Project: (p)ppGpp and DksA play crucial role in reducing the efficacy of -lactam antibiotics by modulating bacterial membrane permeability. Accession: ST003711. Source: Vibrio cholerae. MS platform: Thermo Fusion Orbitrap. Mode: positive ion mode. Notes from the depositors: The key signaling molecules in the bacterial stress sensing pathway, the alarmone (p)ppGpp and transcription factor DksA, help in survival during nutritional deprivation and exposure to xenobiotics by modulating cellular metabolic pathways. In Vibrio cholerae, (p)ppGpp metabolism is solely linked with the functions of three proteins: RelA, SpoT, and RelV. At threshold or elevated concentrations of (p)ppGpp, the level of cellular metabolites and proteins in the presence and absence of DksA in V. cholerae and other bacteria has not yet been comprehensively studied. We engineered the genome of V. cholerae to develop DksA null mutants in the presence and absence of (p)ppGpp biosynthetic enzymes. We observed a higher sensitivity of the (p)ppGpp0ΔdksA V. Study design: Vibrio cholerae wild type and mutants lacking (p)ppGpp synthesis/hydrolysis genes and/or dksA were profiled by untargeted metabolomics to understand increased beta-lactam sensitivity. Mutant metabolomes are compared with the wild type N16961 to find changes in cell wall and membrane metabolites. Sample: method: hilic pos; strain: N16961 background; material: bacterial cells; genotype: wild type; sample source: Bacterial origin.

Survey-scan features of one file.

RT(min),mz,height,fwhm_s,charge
4.14,838.6433,1.8e4,46,-
4.14,345.7385,1.7e4,67,-
4.14,840.6405,1.6e4,46,-
4.14,836.6462,1.5e4,44,-
4.14,815.7168,1.4e4,51,-
4.14,775.8551,1.4e4,41,-
4.14,887.4549,1.4e4,36,-
4.14,842.6379,1.4e4,46,-
4.14,882.4995,1.3e4,43,-
4.14,864.5283,1.3e4,46,-
4.14,562.4831,1.3e4,55,-
4.14,845.5959,1.2e4,48,-
4.14,773.8579,1.2e4,32,-
4.14,274.2741,1.2e4,18,-
4.14,273.8031,1.2e4,71,-
4.14,820.6720,1.0e4,46,-
4.14,801.7398,1.0e4,50,-
4.14,903.4289,1.0e4,41,-
4.14,899.4342,7.8e3,27,-
4.14,871.4808,7.5e3,27,-
4.14,136.0758,6.5e3,39,-
4.14,223.0826,6.3e3,34,-
4.17,794.7876,1.5e4,39,-
4.17,324.7114,1.3e4,73,-
4.17,841.6018,1.1e4,55,-
4.17,306.7398,9.1e3,44,-
4.17,266.0748,8.4e3,14,-
4.17,883.4603,8.3e3,41,-
4.17,306.2640,6.5e3,55,-
4.20,268.1041,3.8e4,14,-
4.20,414.2154,3.3e4,12,-
4.20,292.9937,2.2e4,14,-
4.20,861.5701,1.6e4,46,-
4.20,681.4837,1.6e4,161,-
4.20,366.9264,1.2e4,12,-
4.20,259.1653,1.1e4,9,-
4.20,754.9260,9.8e3,34,-
4.20,792.7903,8.1e3,25,-
4.20,752.9286,7.8e3,28,-
4.20,834.6492,7.7e3,43,-
4.20,756.9227,7.7e3,27,-
4.20,782.8076,7.5e3,23,-
4.20,440.8590,6.8e3,7,-
4.20,499.5956,6.6e3,39,-
4.20,228.8130,6.6e3,32,-
4.20,188.1281,6.5e3,30,-
4.23,304.2999,2.9e4,20,-
4.23,359.1562,2.7e4,21,-
4.23,817.7139,1.9e4,39,-
4.23,819.7111,1.7e4,44,-
4.23,843.5986,1.4e4,44,-
4.23,866.5254,1.3e4,44,-
4.23,777.8522,1.1e4,43,-
4.23,857.5756,1.1e4,50,-
4.23,922.3609,7.4e3,27,-
4.23,277.0198,6.2e3,7,-
4.26,282.0487,5.1e4,20,1
4.26,172.0945,2.5e4,7,-
4.26,148.0969,1.3e4,9,-
4.26,106.0864,1.1e4,7,-
4.26,862.5310,1.1e4,50,-
4.26,474.5739,9.8e3,87,-
4.26,397.1121,9.6e3,16,-
4.26,868.5223,9.2e3,41,-
4.26,779.8495,8.0e3,34,-
4.26,97.0398,7.0e3,73,-
4.26,155.1179,6.4e3,18,-
4.26,262.1802,5.9e3,21,-
4.29,223.9722,2.1e4,9,-
4.29,170.8544,1.6e4,80,-
4.29,297.9048,1.4e4,7,-
4.29,242.0772,9.6e3,18,-
4.29,200.1838,7.7e3,27,-
4.29,334.3034,7.4e3,46,-
4.32,367.2381,3.1e4,189,-
4.32,821.7084,1.1e4,44,-
4.32,878.5048,1.0e4,48,-
4.32,799.7428,9.1e3,43,-
4.32,530.5351,8.0e3,46,-
4.32,805.7341,7.9e3,16,-
4.32,587.5049,7.9e3,44,-
4.32,910.3812,7.9e3,44,-
4.32,813.7195,7.7e3,41,-
4.32,139.0754,7.4e3,53,-
4.32,110.0602,7.1e3,21,-
4.32,664.4573,6.3e3,67,-
4.32,522.5975,6.2e3,20,-
4.32,778.8134,6.0e3,18,-
4.35,334.6934,6.5e4,98,-
4.35,248.7813,2.1e4,96,-
4.35,546.5091,1.8e4,41,-
4.35,297.2173,1.4e4,103,-
4.35,616.4471,1.1e4,43,-
4.35,263.1390,9.4e3,9,-
4.35,604.4679,7.7e3,37,-
4.35,645.4634,7.5e3,27,-
4.35,226.1802,7.3e3,125,-
4.35,850.5513,6.3e3,36,-
4.35,678.4004,6.3e3,18,-
4.38,186.8283,5.4e4,126,-
4.38,202.1438,3.0e4,23,-
4.38,363.7098,2.9e4,67,-
4.38,392.6520,2.8e4,53,-
4.38,544.5118,2.4e4,48,-
4.38,365.7072,1.6e4,55,-
4.38,380.6725,1.6e4,93,-
4.38,511.5748,1.4e4,14,-
4.38,571.5307,1.2e4,28,-
4.38,435.6450,1.2e4,50,-
4.38,479.6270,8.7e3,43,-
4.38,493.6037,8.4e3,59,-
4.38,600.4730,7.9e3,34,-
4.38,622.4391,7.3e3,60,-
4.38,230.8101,7.3e3,41,-
4.38,107.0856,6.3e3,91,-
4.38,248.0972,6.0e3,57,-
4.41,260.7609,9.4e4,126,-
4.41,338.6880,6.3e4,96,-
4.41,234.1781,5.0e4,345,-
4.41,116.8910,3.4e4,105,-
4.41,178.1339,1.7e4,9,-
4.41,215.8445,1.5e4,69,-
4.41,620.4417,1.3e4,46,-
4.41,490.5479,9.7e3,94,-
4.41,373.8893,8.9e3,23,-
4.41,416.6155,8.7e3,46,-
4.41,156.9840,8.5e3,73,-
4.41,556.4911,6.8e3,23,-
4.44,408.6261,2.7e4,68,-
4.44,402.2124,2.4e4,12,-
4.44,315.9306,1.3e4,28,-
4.44,256.0695,1.2e4,9,-
4.44,534.2910,1.0e4,184,-
4.44,694.3742,9.0e3,66,-
4.44,360.2131,9.0e3,12,-
4.44,299.9567,8.2e3,25,-
4.44,710.3482,7.3e3,27,-
4.44,169.0761,6.8e3,21,-
4.47,359.9835,8.5e3,179,-
4.47,759.2219,7.4e3,18,-
4.47,696.3713,7.1e3,14,-
4.47,553.3690,6.0e3,28,-
4.49,229.1547,6.4e4,28,1
4.49,286.1762,7.7e3,25,-
4.49,115.0870,6.8e3,87,-
4.49,708.3508,6.7e3,18,-
4.49,248.1857,6.4e3,20,-
4.49,113.0710,6.2e3,53,-
4.52,241.9980,3.0e4,25,-
4.52,219.1340,1.2e4,20,-
4.52,180.1383,1.1e4,9,-
4.52,606.5588,9.2e3,12,-
4.52,424.7487,8.9e3,7,-
4.52,701.4094,8.0e3,57,-
4.52,176.0931,7.0e3,46,-
4.52,556.2753,6.4e3,12,-
4.52,572.6136,6.2e3,11,-
4.52,394.0762,6.1e3,14,-
4.55,232.9015,6.9e4,12,-
4.55,306.8341,6.6e4,12,-
4.55,268.8782,5.8e4,12,-
4.55,290.8602,4.3e4,14,-
4.55,380.7667,3.8e4,12,-
4.55,180.1019,3.6e4,20,-
4.55,364.7928,3.5e4,12,-
4.55,222.0972,3.4e4,20,-
4.55,308.8316,3.4e4,14,-
4.55,270.8756,2.8e4,12,-
4.55,252.9043,2.5e4,12,-
4.55,366.7902,2.5e4,14,-
4.55,292.8576,2.2e4,12,-
4.55,440.7227,2.0e4,12,-
4.55,454.6993,1.6e4,16,-
4.55,234.8997,1.5e4,12,-
4.55,196.9438,1.4e4,11,-
4.55,388.8842,1.4e4,7,-
4.55,458.6941,1.4e4,14,-
4.55,123.0918,1.4e4,50,-
4.55,384.7618,1.4e4,14,-
4.55,442.7200,1.1e4,9,-
4.55,348.8188,1.1e4,14,-
4.55,254.9015,1.1e4,11,-
4.55,368.7879,9.9e3,11,-
4.55,530.6291,9.8e3,11,-
4.55,326.8369,9.5e3,11,-
4.55,407.7857,9.4e3,11,-
4.55,839.2887,9.0e3,21,-
4.55,512.6578,8.5e3,7,-
4.55,372.9101,8.3e3,7,-
4.55,664.5174,8.1e3,9,-
4.55,333.8531,8.1e3,11,-
4.55,532.6265,7.7e3,11,-
4.55,498.6811,6.6e3,7,-
4.58,216.9276,4.2e4,12,-
4.58,247.2169,4.0e4,11,-
4.58,382.7642,3.9e4,12,-
4.58,178.9717,2.8e4,12,-
4.58,103.0544,2.4e4,23,-
4.58,483.8481,2.2e4,21,-
4.58,118.0652,1.8e4,28,-
